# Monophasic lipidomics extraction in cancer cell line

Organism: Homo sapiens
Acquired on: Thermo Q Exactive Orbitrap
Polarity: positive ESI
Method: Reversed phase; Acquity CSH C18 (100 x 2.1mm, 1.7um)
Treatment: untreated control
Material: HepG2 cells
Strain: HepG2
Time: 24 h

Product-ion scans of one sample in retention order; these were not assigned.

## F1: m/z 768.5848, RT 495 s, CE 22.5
627.526	100
184.073	32
146.982	27
585.486	26
340.293	23
709.478	22
339.289	15
626.522	14
86.096	12
341.296	12
563.505	8
625.518	7
95.085	5
203.179	4
204.183	3
81.070	3
119.086	3
97.101	3

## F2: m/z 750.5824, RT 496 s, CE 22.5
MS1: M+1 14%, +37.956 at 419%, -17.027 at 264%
184.073	100
185.077	45
186.078	45
565.520	13
750.580	12
187.081	12
386.277	4
387.281	4

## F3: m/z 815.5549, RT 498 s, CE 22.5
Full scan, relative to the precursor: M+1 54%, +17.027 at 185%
630.553	100
184.073	61
629.549	26
186.078	17
185.077	12
341.303	7
587.505	6
566.204	6
504.683	6
394.744	5
88.041	5

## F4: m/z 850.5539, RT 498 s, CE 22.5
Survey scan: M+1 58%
665.548	100
184.073	53
304.351	6
299.966	6
200.232	6
113.121	5

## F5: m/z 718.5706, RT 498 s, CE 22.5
577.510	100
184.073	52
576.507	18
575.504	10
95.086	4
718.577	3
81.070	3
340.291	2
83.086	2

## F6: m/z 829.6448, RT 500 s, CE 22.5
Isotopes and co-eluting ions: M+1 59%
601.519	100
88.112	27
184.074	16
442.121	3
388.422	3
165.077	2

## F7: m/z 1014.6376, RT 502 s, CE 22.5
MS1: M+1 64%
264.269	100
574.556	96
592.566	81
562.556	40
916.672	30
576.572	23
754.626	10
252.270	9
567.141	7
617.319	7
92.966	6
356.365	5
129.083	5

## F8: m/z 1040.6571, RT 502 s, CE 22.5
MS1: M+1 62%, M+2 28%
600.572	100
618.583	80
264.269	45
236.238	39
942.681	30
588.568	28
602.588	12
983.127	7
132.977	5

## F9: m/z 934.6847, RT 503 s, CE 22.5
657.573	100
264.268	47
574.558	37
656.570	34
592.566	33
655.560	17
562.553	14
252.267	6
236.238	5
920.511	4
671.072	4
282.281	4
588.294	4
332.761	4
77.884	3
121.101	3

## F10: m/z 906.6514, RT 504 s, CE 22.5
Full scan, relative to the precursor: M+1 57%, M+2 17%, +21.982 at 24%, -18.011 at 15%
629.551	100
564.536	57
546.525	54
264.269	53
341.305	25
534.525	19
236.237	16
548.541	8
282.280	8
252.268	7
888.650	7
630.550	6
300.290	5
69.950	4
339.289	4

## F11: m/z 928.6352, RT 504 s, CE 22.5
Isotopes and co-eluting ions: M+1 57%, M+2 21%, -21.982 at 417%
928.635	100
184.075	5
470.365	4
281.318	3
100.902	3
222.959	2
144.958	2

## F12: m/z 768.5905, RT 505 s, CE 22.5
184.073	100
627.528	89
339.289	28
342.308	13
341.305	10
626.525	9
343.311	7
585.487	7
146.982	7
95.086	6
709.479	6
625.516	6
81.070	4
86.096	4
109.101	4
121.101	3
69.070	3
107.085	2

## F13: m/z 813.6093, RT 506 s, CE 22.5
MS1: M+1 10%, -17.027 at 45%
184.073	100
185.077	31
186.078	18
629.550	12
813.610	7
628.540	3
86.096	2
187.081	2

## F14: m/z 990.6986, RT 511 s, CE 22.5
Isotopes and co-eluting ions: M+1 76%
102.128	100
356.158	3
452.447	3
121.850	3
114.113	3
69.048	2
79.068	2

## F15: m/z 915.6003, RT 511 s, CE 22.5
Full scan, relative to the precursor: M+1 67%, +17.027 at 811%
655.567	100
184.073	88
784.585	19
177.166	4
404.345	4
98.097	4
102.128	4
331.771	4
86.997	4
508.117	4
111.057	4
95.086	4

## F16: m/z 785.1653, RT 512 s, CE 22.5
184.073	100
185.077	4

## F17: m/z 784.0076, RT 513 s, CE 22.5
184.073	100

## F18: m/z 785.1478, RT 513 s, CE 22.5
184.073	100
185.077	4

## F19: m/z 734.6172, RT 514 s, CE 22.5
184.073	100

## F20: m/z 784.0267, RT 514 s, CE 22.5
184.073	100

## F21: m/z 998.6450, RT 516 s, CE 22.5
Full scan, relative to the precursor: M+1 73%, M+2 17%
264.269	100
576.572	95
236.237	56
900.676	41
558.561	28
738.622	15
282.279	6
254.248	5
252.271	5
535.539	5
560.581	4
546.564	4
894.120	4
409.146	4
504.495	4
809.878	4
397.270	4
224.238	3

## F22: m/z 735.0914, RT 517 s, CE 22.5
184.073	100
185.077	3

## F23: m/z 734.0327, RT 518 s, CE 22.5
184.073	100

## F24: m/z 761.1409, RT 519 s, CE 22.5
184.073	100
185.077	4

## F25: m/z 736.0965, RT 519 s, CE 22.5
184.073	100
185.077	16

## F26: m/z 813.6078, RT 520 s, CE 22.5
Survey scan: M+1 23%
184.073	100
185.077	31
186.078	19
629.551	9
813.611	6
341.304	3
86.096	3
628.542	2

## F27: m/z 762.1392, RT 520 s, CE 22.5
184.073	100
185.077	15

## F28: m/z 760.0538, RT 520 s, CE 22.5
184.073	100

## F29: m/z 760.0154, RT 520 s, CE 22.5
184.073	100

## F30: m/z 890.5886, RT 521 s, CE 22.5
705.583	100
264.269	28
548.540	25
236.237	25
530.528	9
872.637	7
282.280	6
630.551	6
81.070	4
321.316	4
67.055	3
395.352	3
95.085	2
131.086	2
184.073	2
254.248	2
705.457	2

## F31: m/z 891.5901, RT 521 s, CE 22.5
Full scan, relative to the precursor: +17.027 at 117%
706.586	100
184.073	97
631.566	47
264.269	28
705.584	25
549.547	24
760.586	21
236.237	16
548.542	15
265.272	7
95.086	5
531.532	5
530.523	5
81.070	5
83.086	4
706.469	4
237.242	4
873.641	4

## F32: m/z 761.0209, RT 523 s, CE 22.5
184.073	100

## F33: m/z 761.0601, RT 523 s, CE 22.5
184.073	100
185.077	3

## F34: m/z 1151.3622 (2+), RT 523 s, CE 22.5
782.566	100
184.074	94
760.584	52
723.499	33
599.503	23
783.573	19
1520.167	16
1542.141	8
1521.162	7
761.592	7
1355.123	5
653.523	5
1597.850	5
592.360	4
582.769	4
577.520	4
284.907	3
159.690	2

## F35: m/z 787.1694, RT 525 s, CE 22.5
184.073	100
185.077	4

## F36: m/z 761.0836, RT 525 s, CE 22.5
184.073	100
185.077	4

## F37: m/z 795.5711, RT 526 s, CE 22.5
654.546	100
653.541	34
652.537	17
184.073	16
146.982	5
95.085	3
131.086	2
81.070	2
67.054	2

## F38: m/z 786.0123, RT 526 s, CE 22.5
184.073	100

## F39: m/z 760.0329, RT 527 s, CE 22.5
184.073	100

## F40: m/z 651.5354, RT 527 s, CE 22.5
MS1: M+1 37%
651.539	100
67.054	16
586.788	16
57.070	15
170.197	14
143.149	14
355.884	13
364.000	13
371.010	13
65.046	10

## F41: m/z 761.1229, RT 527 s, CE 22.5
184.073	100
185.077	4

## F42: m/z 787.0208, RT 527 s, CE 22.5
184.073	100

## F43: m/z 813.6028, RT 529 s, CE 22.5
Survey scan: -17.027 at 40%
184.073	100
185.077	25
186.078	14
813.607	8
629.548	6
341.304	2

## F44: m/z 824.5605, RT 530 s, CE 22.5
184.073	100
162.956	9
765.483	8
86.097	4

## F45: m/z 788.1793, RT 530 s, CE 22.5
184.073	100
185.077	15

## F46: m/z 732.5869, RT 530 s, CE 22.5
184.073	100
603.534	3
591.519	3
185.077	2

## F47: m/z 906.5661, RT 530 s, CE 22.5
808.581	100
749.509	56
625.519	41
146.982	29
629.549	22
341.307	10
603.532	10
86.096	9
874.336	3
630.633	3
691.396	3
175.918	3
380.290	2
201.122	2

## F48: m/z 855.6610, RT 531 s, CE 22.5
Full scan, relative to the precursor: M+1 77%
627.535	100
88.112	34
339.290	28
587.505	4
780.081	4
443.917	4
272.891	3
65.917	3

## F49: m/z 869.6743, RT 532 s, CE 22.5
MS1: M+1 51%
102.128	100
627.534	78
593.542	10
339.291	6
794.917	6
844.550	5
164.079	5
315.371	5
239.297	4
81.060	4

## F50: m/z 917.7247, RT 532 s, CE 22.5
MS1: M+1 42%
184.073	100
657.580	60
786.599	21
528.862	5
507.758	4
128.127	3

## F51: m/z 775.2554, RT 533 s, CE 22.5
184.073	100
185.077	4
355.070	3
356.071	2

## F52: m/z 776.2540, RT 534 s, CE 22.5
184.073	100
185.077	17
355.070	4
357.069	4
186.078	2
356.071	2

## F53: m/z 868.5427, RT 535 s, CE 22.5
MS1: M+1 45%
770.568	100
711.495	47
146.982	38
587.498	36
577.863	8
683.572	7
323.751	7
74.940	6
770.465	6
118.949	6
215.234	6
163.817	6
182.159	6
74.046	5

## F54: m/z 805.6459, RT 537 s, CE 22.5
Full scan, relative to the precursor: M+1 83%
577.517	100
88.112	37
184.074	17
383.738	3

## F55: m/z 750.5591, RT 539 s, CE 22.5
184.073	100
88.112	29
185.077	24
186.078	8

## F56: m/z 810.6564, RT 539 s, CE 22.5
184.073	100
185.077	4

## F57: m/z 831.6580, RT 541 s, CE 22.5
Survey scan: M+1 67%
603.535	100
88.112	32
184.073	20
577.517	5
632.895	4
804.696	3
265.253	3
185.077	3
67.060	3
220.961	3
143.942	2
65.886	2

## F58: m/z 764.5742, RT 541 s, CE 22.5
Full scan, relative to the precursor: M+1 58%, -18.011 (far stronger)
102.128	100
184.073	15
186.079	6
185.077	5
60.081	3

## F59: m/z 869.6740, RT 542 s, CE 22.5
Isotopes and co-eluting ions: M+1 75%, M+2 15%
102.128	100
627.534	64
341.306	15
184.073	5
303.725	5
642.001	4
558.969	4
674.964	4
81.996	3
67.031	3

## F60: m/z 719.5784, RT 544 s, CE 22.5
578.523	100
184.073	67
185.077	10
577.519	9
719.578	5
95.086	2
